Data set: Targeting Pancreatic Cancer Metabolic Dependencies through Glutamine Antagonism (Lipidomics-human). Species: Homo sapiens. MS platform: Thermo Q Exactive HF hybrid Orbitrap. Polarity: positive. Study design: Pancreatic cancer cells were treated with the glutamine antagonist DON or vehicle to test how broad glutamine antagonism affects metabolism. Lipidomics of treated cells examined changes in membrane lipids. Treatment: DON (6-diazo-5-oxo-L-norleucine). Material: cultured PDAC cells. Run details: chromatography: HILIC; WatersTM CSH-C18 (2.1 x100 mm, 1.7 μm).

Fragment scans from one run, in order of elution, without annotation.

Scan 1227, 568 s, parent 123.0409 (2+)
**Vs, above 50% of base peak** 95.0497
**S, 20-50%** 105.0452, 123.0444
**M, 5-20%** 53.0394, 77.0395, 77.7430, 77.7631, 77.7703, 77.7745, 121.4429, 121.4706, 121.4875, 121.5097
**W, below 5%** 67.0551, 77.7202, 77.7289, 77.7379, 77.7587, 100.0250, 121.5005, 121.5229, 121.5325

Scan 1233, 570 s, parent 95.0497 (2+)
**Vs, above 50% of base peak** 95.0497
**S, 20-50%** 77.7405, 77.7631, 105.0455
**M, 5-20%** 53.0395, 54.0004, 59.6234, 67.0551, 77.0395, 77.7308, 77.7451, 77.7504, 77.7560, 77.7678, 77.7758, 77.7964, 81.0590, 81.4364, 92.9393, 93.4782
**W, below 5%** 52.0408, 97.0539

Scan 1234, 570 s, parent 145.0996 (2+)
**Vs, above 50% of base peak** 98.0783
**S, 20-50%** 77.7303, 77.7398, 77.7625, 77.7751, 121.4660, 121.5103, 121.5336, 127.0763, 145.0989
**M, 5-20%** 77.7091, 77.7199, 77.7452, 77.7678, 77.7799, 86.9708, 114.0734, 121.4464, 121.4746, 121.4843, 121.4950, 146.8270

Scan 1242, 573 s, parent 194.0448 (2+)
**Vs, above 50% of base peak** 148.0391, 194.0449
**S, 20-50%** 77.7420, 77.7647, 77.7696, 121.4705, 121.4899, 121.5147
**M, 5-20%** 72.0816, 77.7171, 77.7320, 77.7571, 77.7772, 93.4782, 120.0447, 121.0288, 121.4414, 121.4592, 121.4987, 121.5234, 121.5290, 213.9397

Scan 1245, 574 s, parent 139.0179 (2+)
**Vs, above 50% of base peak** 77.7401, 77.7610, 77.7726, 121.4644, 121.5041
**S, 20-50%** 77.7174, 77.7263, 77.7682, 77.7779, 77.7847, 121.4194, 121.4363, 121.4466, 121.4818, 121.4922, 121.5154, 121.5271, 121.5361, 121.5510
**M, 5-20%** 53.9874, 75.1933, 77.7796

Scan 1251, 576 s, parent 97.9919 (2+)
**Vs, above 50% of base peak** 56.9656
**M, 5-20%** 77.7181, 77.7319, 77.7405, 77.7604, 77.7660, 77.7705, 77.7769
**W, below 5%** 77.7540, 77.7814, 83.5883, 93.4798

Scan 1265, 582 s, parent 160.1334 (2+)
**Vs, above 50% of base peak** 160.1332
**S, 20-50%** 55.0551, 77.7639, 121.4661, 121.5107
**M, 5-20%** 60.0816, 77.7274, 77.7326, 77.7424, 77.7715, 77.7767, 101.0603, 121.4376, 121.4477, 121.4855, 121.5344
**W, below 5%** 77.7070, 77.7177, 77.7524, 77.7846, 83.0498, 86.1612

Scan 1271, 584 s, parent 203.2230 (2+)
**Vs, above 50% of base peak** 112.1124, 129.1388
**S, 20-50%** 84.0815
**M, 5-20%** 58.0659, 77.7404, 77.7666, 77.7753, 121.4473, 121.4696, 121.5098, 203.2233
**W, below 5%** 70.0660, 72.0815, 77.7178, 77.7291, 77.7457, 77.7613, 121.4831, 121.4925, 121.5200, 121.5374, 213.6094

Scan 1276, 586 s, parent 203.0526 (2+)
**Vs, above 50% of base peak** 112.1125, 129.1388
**S, 20-50%** 84.0815, 203.0523
**M, 5-20%** 58.0660, 70.0659, 77.7421, 121.4637, 121.4849, 121.5109
**W, below 5%** 72.0816, 77.7200, 77.7315, 77.7614, 77.7668, 77.7747, 77.7887, 121.4210, 121.4431, 121.4955, 121.5375, 213.6172

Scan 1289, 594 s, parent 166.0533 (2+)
**Vs, above 50% of base peak** 74.0244
**S, 20-50%** 56.0503, 75.0269, 77.7445, 77.7649, 77.7763, 102.0551, 121.4686, 121.4968, 121.5194, 149.0263
**M, 5-20%** 77.7217, 77.7311, 77.7360, 77.7492, 77.7583, 77.7703, 121.4513, 121.4790, 121.5080, 121.5410, 166.0532

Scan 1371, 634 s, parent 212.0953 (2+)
**Vs, above 50% of base peak** 212.0951
**M, 5-20%** 88.0763
**W, below 5%** 55.0550, 58.0660, 70.0657, 72.0815, 77.7326, 77.7392, 77.7447, 77.7665, 77.7757, 90.0920, 113.0712, 121.4625, 121.4733, 121.4869, 121.5055, 121.5164, 121.5344, 123.0114, 130.0973, 168.0688

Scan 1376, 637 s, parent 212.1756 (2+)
**Vs, above 50% of base peak** 212.1754
**S, 20-50%** 58.0660, 88.0763
**M, 5-20%** 70.0658, 72.0815, 77.7331, 77.7410, 77.7663, 77.7766, 90.0919, 121.4675, 121.4946, 121.5145, 123.0115, 168.0688
**W, below 5%** 55.0550, 77.7465, 121.4524, 121.4778, 121.5247, 121.5371, 130.0976

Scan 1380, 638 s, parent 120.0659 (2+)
**Vs, above 50% of base peak** 56.0504, 74.0609, 77.7649
**S, 20-50%** 77.7298, 77.7398, 77.7457, 77.7785, 102.0556
**M, 5-20%** 54.0098, 56.9966, 74.1230, 77.7003, 77.7185, 77.7344, 77.7496, 77.7735, 77.7868, 91.9434, 93.4793, 95.0775, 137.8804, 139.9551

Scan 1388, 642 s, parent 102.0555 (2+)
**Vs, above 50% of base peak** 56.0503
**M, 5-20%** 77.7329, 77.7436, 77.7678, 84.0450, 102.0556
**W, below 5%** 57.0343, 58.0661, 77.7220, 77.7545, 77.7626, 77.7754, 77.7807

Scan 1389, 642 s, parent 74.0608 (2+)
**Vs, above 50% of base peak** 56.0503, 74.0608
**S, 20-50%** 57.0343
**M, 5-20%** 57.0456, 77.7317, 77.7408, 77.7678, 77.7705
**W, below 5%** 77.7218, 77.7497, 77.7556, 77.7582, 77.7627, 77.7750, 77.7796, 77.7820, 77.7996

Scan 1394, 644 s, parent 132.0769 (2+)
**Vs, above 50% of base peak** 90.0556, 132.0770
**S, 20-50%** 77.7449, 77.7674, 121.4769, 121.5188
**M, 5-20%** 68.0501, 77.7210, 77.7330, 77.7402, 77.7509, 77.7577, 77.7724, 77.7817, 77.7914, 77.8014, 86.0608, 121.4520, 121.4657, 121.4892, 121.5012, 121.5369

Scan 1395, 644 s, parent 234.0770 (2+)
**Vs, above 50% of base peak** 144.9931, 234.0771
**M, 5-20%** 77.7316, 77.7409, 77.7629, 77.7681, 77.7711, 77.7751, 77.7829, 112.0737, 121.4464, 121.4643, 121.4752, 121.4848, 121.4942, 121.5006, 121.5077, 121.5188, 121.5320, 211.7214
**W, below 5%** 77.7801, 121.5408

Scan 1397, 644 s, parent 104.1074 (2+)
**Vs, above 50% of base peak** 104.1075
**S, 20-50%** 60.0816
**M, 5-20%** 77.7316, 77.7418, 77.7472, 77.7575, 77.7652, 77.7706, 77.7781, 121.4747, 121.4945, 121.5024, 121.5097, 121.5201, 121.5355
**W, below 5%** 77.7217, 77.7366, 77.7526, 77.7913, 93.4830, 121.4539, 121.4846

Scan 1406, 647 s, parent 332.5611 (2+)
**Vs, above 50% of base peak** 123.0555, 136.0618
**M, 5-20%** 77.7213, 77.7305, 77.7351, 77.7439, 77.7646, 77.7700, 77.7759, 77.7808, 80.0501, 97.0290, 121.4268, 121.4450, 121.4723, 121.4894, 121.5119, 121.5340, 212.1196, 348.0700, 428.0390, 485.9574

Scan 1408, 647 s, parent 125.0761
**Vs, above 50% of base peak** 60.0574, 78.0679
**S, 20-50%** 107.0655
**M, 5-20%** 54.0086, 98.9839

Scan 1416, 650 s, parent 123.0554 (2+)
**Vs, above 50% of base peak** 123.0555
**S, 20-50%** 80.0502, 121.4742, 121.4942, 121.5186
**M, 5-20%** 77.7204, 77.7305, 77.7352, 77.7404, 77.7458, 77.7556, 77.7685, 77.7754, 96.0448, 100.0248, 121.4251, 121.4443, 121.4637, 121.4845, 121.5080, 121.5322, 121.5410

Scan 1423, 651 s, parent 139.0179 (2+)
**Vs, above 50% of base peak** 77.7658, 121.4697, 121.5178
**S, 20-50%** 77.7329, 77.7408, 77.7461, 77.7547, 77.7767, 121.4529, 121.4855, 121.4961, 121.5063, 121.5389
**M, 5-20%** 77.7606, 103.0672, 121.4428, 121.5255, 141.9420

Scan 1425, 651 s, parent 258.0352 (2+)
**Vs, above 50% of base peak** 104.1075
**M, 5-20%** 60.0816, 86.0971, 98.9846, 125.0000, 184.0734
**W, below 5%** 71.0737, 121.4724, 121.5170

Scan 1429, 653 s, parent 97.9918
**Vs, above 50% of base peak** 56.9656
**W, below 5%** 54.0020, 95.1301

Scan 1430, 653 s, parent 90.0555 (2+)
**Vs, above 50% of base peak** 72.0817, 77.7224, 77.7321, 77.7415, 77.7469, 77.7635, 77.7689, 77.7807
**S, 20-50%** 51.5431, 55.7143, 57.0761, 71.6916, 77.7374, 77.7733, 77.7759, 90.0555, 98.7938

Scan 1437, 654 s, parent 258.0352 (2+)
**Vs, above 50% of base peak** 104.1075
**M, 5-20%** 60.0816, 86.0971, 98.9846, 125.0000, 184.0733
**W, below 5%** 71.0737

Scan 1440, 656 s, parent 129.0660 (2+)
**Vs, above 50% of base peak** 83.0611
**M, 5-20%** 56.0503, 77.7335, 77.7448, 77.7652, 84.0815, 112.1123, 121.4655, 121.4763, 121.4884, 121.5162, 121.5332, 129.0659
**W, below 5%** 64.3983, 74.7136, 77.7216, 77.7740, 77.7792, 77.7888, 121.4437, 121.4976, 121.5783

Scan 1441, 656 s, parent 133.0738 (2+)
**Vs, above 50% of base peak** 90.0555, 91.0588
**S, 20-50%** 77.7434, 77.7673, 121.4737, 121.5106
**M, 5-20%** 77.7207, 77.7317, 77.7483, 77.7538, 77.7589, 77.7721, 77.7755, 77.7808, 121.4430, 121.4509, 121.4559, 121.4856, 121.4942, 121.5035, 121.5213, 121.5366

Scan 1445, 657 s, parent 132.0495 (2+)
**Vs, above 50% of base peak** 90.0556
**M, 5-20%** 77.7443, 77.7655, 87.0561, 121.4665, 121.4908, 121.5095
**W, below 5%** 77.7196, 77.7320, 77.7758, 114.0667, 121.4430, 121.5291, 121.5393

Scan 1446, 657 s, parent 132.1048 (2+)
**Vs, above 50% of base peak** 90.0556
**M, 5-20%** 77.7433, 77.7650, 77.7700, 77.7773, 121.4444, 121.4740, 121.4924, 121.5173
**W, below 5%** 77.7079, 77.7229, 77.7330, 77.7476, 77.7826, 87.0560, 114.0663, 121.4248, 121.4633, 121.5008, 121.5063, 121.5266, 121.5404
